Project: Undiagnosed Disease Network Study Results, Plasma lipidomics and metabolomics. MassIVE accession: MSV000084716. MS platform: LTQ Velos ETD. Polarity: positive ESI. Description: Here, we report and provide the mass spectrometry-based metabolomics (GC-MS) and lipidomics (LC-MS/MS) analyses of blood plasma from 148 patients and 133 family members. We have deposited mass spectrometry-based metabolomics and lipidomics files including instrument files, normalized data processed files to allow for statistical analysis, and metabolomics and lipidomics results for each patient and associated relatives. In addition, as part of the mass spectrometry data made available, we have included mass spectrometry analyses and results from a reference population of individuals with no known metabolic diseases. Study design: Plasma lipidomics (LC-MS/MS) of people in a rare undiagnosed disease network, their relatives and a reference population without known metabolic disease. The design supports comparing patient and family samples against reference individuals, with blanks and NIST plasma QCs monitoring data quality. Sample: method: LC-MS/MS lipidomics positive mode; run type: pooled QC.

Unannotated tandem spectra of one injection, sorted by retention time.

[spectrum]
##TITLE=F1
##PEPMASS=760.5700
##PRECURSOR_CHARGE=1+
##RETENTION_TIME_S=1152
m/z	rel. int.
183.9733	100
184.9567	26
185.9957	10

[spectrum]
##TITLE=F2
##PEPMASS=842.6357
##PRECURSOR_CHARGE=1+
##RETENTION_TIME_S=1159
m/z	rel. int.
146.9817	41
150.8642	5
184.0731	94
239.1510	6
258.8992	5
264.2077	7
283.0215	6
322.8987	7
349.7763	6
637.5132	16
659.5005	100
716.6654	7
783.4909	15

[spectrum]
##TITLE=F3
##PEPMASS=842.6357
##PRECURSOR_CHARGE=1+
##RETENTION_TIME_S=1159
m/z	rel. int.
183.9823	3
659.4771	17
783.4036	100
784.4968	65

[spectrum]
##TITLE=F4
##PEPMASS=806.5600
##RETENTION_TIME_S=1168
m/z	rel. int.
146.9818	43
184.0733	4
491.2540	3
601.5197	25
623.5014	100
747.4936	63
806.5671	36

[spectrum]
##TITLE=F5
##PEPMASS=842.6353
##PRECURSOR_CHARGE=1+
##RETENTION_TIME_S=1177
m/z	rel. int.
184.0099	10
782.5195	9
783.5476	46
784.6470	100
806.7025	2
810.6553	3

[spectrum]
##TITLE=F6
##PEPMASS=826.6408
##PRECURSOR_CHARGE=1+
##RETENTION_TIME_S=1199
m/z	rel. int.
184.0814	22
185.0178	7
343.1995	10
462.4554	13
520.2434	9
589.6663	8
603.6110	30
643.5655	15
753.8616	8
764.5869	13
766.5574	17
767.5027	100
768.6855	51
791.5887	10
792.6570	13
794.5725	27
795.6982	8
806.4476	8

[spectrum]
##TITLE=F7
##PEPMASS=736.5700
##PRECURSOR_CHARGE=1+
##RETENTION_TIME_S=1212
m/z	rel. int.
183.9905	100
184.9984	27
185.9937	10

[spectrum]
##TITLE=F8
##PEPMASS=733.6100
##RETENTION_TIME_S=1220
m/z	rel. int.
124.9999	2
184.0731	100
185.0767	25
186.0774	10

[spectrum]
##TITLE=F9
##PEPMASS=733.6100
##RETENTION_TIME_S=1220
m/z	rel. int.
183.9811	100
185.0020	35
186.0209	11
715.5270	21

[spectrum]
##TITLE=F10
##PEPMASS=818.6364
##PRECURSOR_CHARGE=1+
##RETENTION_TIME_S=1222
m/z	rel. int.
183.9509	27
677.5305	3
758.4842	11
759.4519	63
760.4880	100
782.5677	2

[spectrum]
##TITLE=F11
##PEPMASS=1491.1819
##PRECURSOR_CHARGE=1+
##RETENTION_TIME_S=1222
m/z	rel. int.
731.5820	55
745.5883	3
760.5641	90
774.5907	9
863.6652	2
943.6040	100

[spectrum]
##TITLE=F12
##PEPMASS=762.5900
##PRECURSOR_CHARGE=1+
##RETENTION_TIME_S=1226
m/z	rel. int.
184.0287	100
185.0213	26
186.0202	11

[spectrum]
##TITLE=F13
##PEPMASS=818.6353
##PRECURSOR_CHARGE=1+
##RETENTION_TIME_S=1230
m/z	rel. int.
184.0963	36
552.5057	3
758.4610	2
759.6765	20
760.5944	100
801.7183	3

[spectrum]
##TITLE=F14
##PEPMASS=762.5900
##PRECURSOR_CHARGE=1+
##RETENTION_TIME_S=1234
m/z	rel. int.
183.9970	100
185.0201	29
186.0110	13

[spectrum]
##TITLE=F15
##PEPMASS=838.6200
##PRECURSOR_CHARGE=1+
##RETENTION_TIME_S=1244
m/z	rel. int.
184.0407	100
185.0298	23
186.0044	10
526.4266	3

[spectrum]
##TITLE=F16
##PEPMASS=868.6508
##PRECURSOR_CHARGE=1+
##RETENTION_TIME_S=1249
m/z	rel. int.
464.3510	6
478.5353	4
502.2962	81
503.2933	4
506.2703	24
584.2711	24
588.3792	6
604.5803	4
612.4648	4
626.6204	4
685.4517	7
749.4001	4
808.5222	100
809.4631	74
810.5212	75
811.4341	4
850.6351	4
851.5735	5

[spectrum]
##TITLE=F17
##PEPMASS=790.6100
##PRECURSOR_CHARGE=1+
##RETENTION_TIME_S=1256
m/z	rel. int.
124.9998	4
184.0735	100
185.0771	41
186.0779	41
187.0814	9
649.5181	5

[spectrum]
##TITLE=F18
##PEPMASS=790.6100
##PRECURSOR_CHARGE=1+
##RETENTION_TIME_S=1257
m/z	rel. int.
183.9711	100
184.9684	45
185.9957	35
187.0436	9
649.4518	43
731.5026	4
747.4446	44

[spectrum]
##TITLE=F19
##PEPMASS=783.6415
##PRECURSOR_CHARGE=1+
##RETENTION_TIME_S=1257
m/z	rel. int.
183.9807	100
185.0894	3
599.4933	3
600.5184	3
723.4103	13
724.4353	13
765.5224	13

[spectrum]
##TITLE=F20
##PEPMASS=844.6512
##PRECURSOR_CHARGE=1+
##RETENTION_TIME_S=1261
m/z	rel. int.
184.0801	10
784.8463	3
785.4861	16
786.5404	100

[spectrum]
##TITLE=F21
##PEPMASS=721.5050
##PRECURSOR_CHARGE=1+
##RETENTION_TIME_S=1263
m/z	rel. int.
184.0654	100
184.9112	50
281.2146	19
388.7731	50
403.3622	22
406.3450	56
415.4908	45
502.4359	29
505.4968	37
515.3613	32
522.5909	31
538.6149	41
596.4808	94
633.6102	58
657.9241	50
687.3441	27
703.6457	51
704.7604	83

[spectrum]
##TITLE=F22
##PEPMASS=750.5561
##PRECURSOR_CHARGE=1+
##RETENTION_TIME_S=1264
m/z	rel. int.
92.1133	5
119.0864	5
146.9818	69
184.0733	100
185.0767	18
239.9929	5
314.2357	5
361.2719	6
387.2908	11
495.2317	10
551.3253	8
604.5415	19
625.5228	10
626.5176	33
668.9654	5
713.2469	5
729.7962	5
742.6010	5

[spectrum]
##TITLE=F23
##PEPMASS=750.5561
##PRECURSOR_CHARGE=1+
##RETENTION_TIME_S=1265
m/z	rel. int.
183.9535	18
185.0150	2
361.1389	4
364.1951	20
387.2615	4
390.2141	25
392.3293	11
603.4276	2
604.4426	3
609.3837	5
625.4254	60
626.4485	100
627.7797	2
663.4299	19
706.5269	2
707.5177	6
732.4613	8

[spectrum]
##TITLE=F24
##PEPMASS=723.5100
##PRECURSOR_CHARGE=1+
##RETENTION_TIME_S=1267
m/z	rel. int.
184.2039	9
568.3774	4
575.5368	4
576.5944	6
577.6171	8
597.5347	6
598.4727	22
599.4210	100
608.4422	12
625.4014	18
663.5585	25
664.3173	59
679.4938	6
680.5462	6
687.7490	6
696.6144	5
705.3516	24
706.4869	17

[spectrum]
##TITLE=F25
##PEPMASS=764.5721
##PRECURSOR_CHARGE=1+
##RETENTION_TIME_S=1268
m/z	rel. int.
95.0853	3
102.1275	100
105.0697	2
107.0855	3
109.1009	2
119.0856	2
121.1009	2
131.0857	2
184.0733	23
185.0768	6
186.0777	4
280.2997	4
343.1957	4
344.1970	3
361.2733	8
378.2766	7
387.2891	38
404.2937	2

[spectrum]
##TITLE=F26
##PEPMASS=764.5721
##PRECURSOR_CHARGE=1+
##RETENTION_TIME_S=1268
m/z	rel. int.
184.0777	4
280.2297	4
361.2805	13
378.1777	100
387.2147	39
404.2042	50
480.1535	3
623.2994	9
705.4905	3
721.4183	3
746.4946	28
747.5950	3

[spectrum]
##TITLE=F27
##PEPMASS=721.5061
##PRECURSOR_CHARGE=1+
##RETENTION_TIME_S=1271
m/z	rel. int.
184.0732	100
185.0769	29
186.0776	17

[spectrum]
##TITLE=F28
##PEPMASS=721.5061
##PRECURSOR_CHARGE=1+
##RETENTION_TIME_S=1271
m/z	rel. int.
183.9904	100
185.0133	42
186.0226	19
186.9645	2
268.9929	3
283.2522	3
469.3459	3
479.3021	4
480.3198	5
481.2728	3
482.0532	5
535.4166	3
596.5588	4
597.5170	7
630.3697	4
661.6358	3
675.3165	3
686.5478	4

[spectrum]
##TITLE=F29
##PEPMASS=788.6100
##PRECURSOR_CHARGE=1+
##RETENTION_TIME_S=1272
m/z	rel. int.
183.9984	100
185.0226	22
185.9974	7
504.2325	4

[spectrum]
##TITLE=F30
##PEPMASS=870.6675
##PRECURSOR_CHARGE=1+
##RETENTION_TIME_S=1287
m/z	rel. int.
184.0849	2
471.5273	2
490.4214	3
776.5185	3
778.5368	3
811.4200	20
812.6313	100
835.7895	4
852.7903	6
860.9405	2

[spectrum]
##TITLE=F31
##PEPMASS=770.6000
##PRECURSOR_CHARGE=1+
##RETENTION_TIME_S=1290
m/z	rel. int.
184.0031	95
504.3349	7
506.3221	2
564.5281	3
586.5520	2
629.5215	13
709.5290	10
710.4971	100
711.4860	56

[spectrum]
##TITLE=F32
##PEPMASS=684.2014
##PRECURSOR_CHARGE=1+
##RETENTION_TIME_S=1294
m/z	rel. int.
147.0656	10
149.0448	30
207.0323	11
221.0844	45
223.0637	6
225.0429	27
239.0950	13
266.9991	12
281.0512	20
285.0098	19
299.0619	12
341.0177	100
355.0701	57
359.0287	65
400.9846	17
418.9949	5
429.0886	29
475.0040	6

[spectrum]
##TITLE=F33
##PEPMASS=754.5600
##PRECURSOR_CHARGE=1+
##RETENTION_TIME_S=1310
m/z	rel. int.
295.3119	3
361.2646	14
362.2691	26
363.2663	16
392.2853	64
393.3008	100
394.2723	56
613.6243	6
736.5515	29

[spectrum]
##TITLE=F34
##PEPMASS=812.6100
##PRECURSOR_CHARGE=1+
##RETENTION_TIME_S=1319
m/z	rel. int.
184.0016	17
627.5173	3
628.5020	16
629.4955	7
751.6598	12
752.4950	100
753.4208	35

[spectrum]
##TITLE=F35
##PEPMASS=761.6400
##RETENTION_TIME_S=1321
m/z	rel. int.
184.0043	100
185.0110	28
186.0340	11
743.5193	24

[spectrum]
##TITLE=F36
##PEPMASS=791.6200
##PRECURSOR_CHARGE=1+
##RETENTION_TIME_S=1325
m/z	rel. int.
124.9997	4
184.0732	100
185.0768	32
186.0776	21

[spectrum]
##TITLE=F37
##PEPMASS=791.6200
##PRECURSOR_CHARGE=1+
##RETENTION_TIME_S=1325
m/z	rel. int.
184.0199	100
185.0420	35
186.0371	19
187.1508	2
732.5651	2
762.0130	6

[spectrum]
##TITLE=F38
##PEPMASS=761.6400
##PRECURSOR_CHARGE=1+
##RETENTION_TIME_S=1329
m/z	rel. int.
184.0215	100
185.0375	25
186.0455	11
743.5984	19

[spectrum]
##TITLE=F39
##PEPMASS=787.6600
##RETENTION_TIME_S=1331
m/z	rel. int.
183.9547	100
184.9428	14
186.0170	4
769.6090	10

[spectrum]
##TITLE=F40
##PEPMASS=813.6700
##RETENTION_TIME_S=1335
m/z	rel. int.
184.0021	100
184.9842	29
186.0475	8
794.6609	3
795.6766	21

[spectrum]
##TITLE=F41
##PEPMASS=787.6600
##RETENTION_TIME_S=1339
m/z	rel. int.
184.0345	100
185.0391	21
186.1072	9
768.6068	4
769.6669	25

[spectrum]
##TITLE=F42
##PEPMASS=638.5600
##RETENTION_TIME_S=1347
m/z	rel. int.
337.2072	7
338.2150	17
339.2000	18
340.3391	18
341.2592	11
601.5782	3
602.6830	6
603.4794	100
620.7534	11
621.4886	84

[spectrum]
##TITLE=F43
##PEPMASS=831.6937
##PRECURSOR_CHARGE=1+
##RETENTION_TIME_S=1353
m/z	rel. int.
183.9855	100
813.6032	11

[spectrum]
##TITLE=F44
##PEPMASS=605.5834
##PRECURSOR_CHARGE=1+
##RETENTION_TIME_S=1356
m/z	rel. int.
299.1616	81
300.2788	3
345.2776	4
346.2287	79
569.6116	9
570.4447	92
587.7064	9
588.4435	100

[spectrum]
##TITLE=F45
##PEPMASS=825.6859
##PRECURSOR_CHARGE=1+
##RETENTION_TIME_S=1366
m/z	rel. int.
183.9864	100
184.8661	3
642.5793	3
765.5694	5
766.4852	25
796.3180	4
807.5965	24

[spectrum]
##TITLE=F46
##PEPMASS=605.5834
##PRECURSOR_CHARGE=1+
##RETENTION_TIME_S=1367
m/z	rel. int.
151.1140	2
264.1933	6
265.2377	6
299.2185	76
300.1720	3
345.2826	4
346.2939	56
545.3586	4
569.5196	7
570.5261	79
587.5134	34
588.5107	100

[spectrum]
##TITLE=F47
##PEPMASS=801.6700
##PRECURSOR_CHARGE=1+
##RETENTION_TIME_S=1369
m/z	rel. int.
183.9574	100
184.9475	21
186.0321	5
782.5502	13
783.5349	14

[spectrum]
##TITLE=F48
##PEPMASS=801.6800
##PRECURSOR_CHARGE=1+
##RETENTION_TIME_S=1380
m/z	rel. int.
183.9658	100
184.9321	14
185.9283	3
782.6089	7
783.5579	12

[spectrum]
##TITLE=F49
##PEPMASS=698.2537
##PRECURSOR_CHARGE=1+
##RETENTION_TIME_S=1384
m/z	rel. int.
147.0656	16
149.0448	44
167.0555	6
207.0322	22
209.0116	4
221.0843	100
225.0428	57
239.0950	29
281.0511	42
295.1030	32
299.0616	26
313.1135	3
341.0167	2
355.0704	10
369.1217	14

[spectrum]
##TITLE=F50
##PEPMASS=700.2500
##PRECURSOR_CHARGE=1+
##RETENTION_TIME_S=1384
m/z	rel. int.
147.0655	17
149.0448	51
207.0321	21
221.0842	100
222.0849	25
223.0805	31
225.0427	58
226.0429	15
227.0390	19
239.0948	29
281.0508	30
282.0510	14
283.0485	19
295.1028	23
297.1001	16
299.0612	22
300.0622	9
301.0586	12

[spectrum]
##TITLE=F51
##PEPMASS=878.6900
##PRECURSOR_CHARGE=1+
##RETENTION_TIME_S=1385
m/z	rel. int.
183.9846	100
184.9975	25
185.9789	8
591.4738	4
592.4968	2
694.6562	3
695.5762	3
793.4102	2
818.4501	7
819.5780	8
860.6906	5
861.5542	6

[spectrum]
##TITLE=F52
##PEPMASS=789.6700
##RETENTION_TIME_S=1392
m/z	rel. int.
184.0092	100
185.0006	18
185.9908	4
770.5816	16
771.6064	10

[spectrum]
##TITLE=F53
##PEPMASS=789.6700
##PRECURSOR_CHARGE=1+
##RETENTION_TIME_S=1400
m/z	rel. int.
184.0139	100
185.0179	24
186.0301	9
770.6603	3
771.6504	23

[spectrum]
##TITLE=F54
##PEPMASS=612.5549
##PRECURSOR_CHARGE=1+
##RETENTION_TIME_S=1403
m/z	rel. int.
262.2045	2
264.1968	6
311.2787	2
313.1831	38
339.2173	28
341.2867	2
356.9626	1
368.3551	1
390.4438	2
392.3235	2
577.4462	40
594.4662	5
595.4285	30
612.5627	100

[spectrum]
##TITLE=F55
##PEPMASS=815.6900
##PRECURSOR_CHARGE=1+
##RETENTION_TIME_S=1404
m/z	rel. int.
184.0610	100
185.0339	31
186.0150	10
796.9722	3
797.7037	28

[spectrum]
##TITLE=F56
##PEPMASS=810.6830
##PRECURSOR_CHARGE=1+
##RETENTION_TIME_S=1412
m/z	rel. int.
124.9995	3
146.9818	21
184.0732	90
185.0769	2
587.5926	4
626.5840	47
627.5876	100
750.5758	15
751.5814	39

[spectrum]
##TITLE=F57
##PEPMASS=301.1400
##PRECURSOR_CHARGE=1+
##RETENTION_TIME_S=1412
m/z	rel. int.
125.0043	4
147.0366	13
156.1949	4
158.9969	7
162.9821	9
177.1208	10
189.1615	4
196.0896	4
211.2446	5
213.1038	7
225.1716	7
226.0432	3
240.2796	100
241.2637	5
244.9782	32
259.1115	19
283.2582	36
284.1609	15

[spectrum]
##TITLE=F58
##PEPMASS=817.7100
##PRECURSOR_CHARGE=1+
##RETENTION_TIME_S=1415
m/z	rel. int.
184.0383	100
185.0546	27
186.0886	9
757.5613	3
799.6687	19
800.6349	2
817.7054	11

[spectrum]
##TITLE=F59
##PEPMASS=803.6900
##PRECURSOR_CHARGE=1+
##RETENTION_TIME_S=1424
m/z	rel. int.
183.9915	100
184.9471	22
185.9715	5
784.5952	11
785.5897	18

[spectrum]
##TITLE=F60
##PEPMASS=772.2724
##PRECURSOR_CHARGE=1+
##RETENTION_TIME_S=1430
m/z	rel. int.
147.0657	15
149.0449	45
167.0556	5
184.0734	5
207.0324	22
209.0117	5
221.0844	100
225.0429	58
239.0952	28
281.0513	39
285.0102	3
295.1031	19
299.0618	24
341.0157	3
355.0702	9
369.1217	7
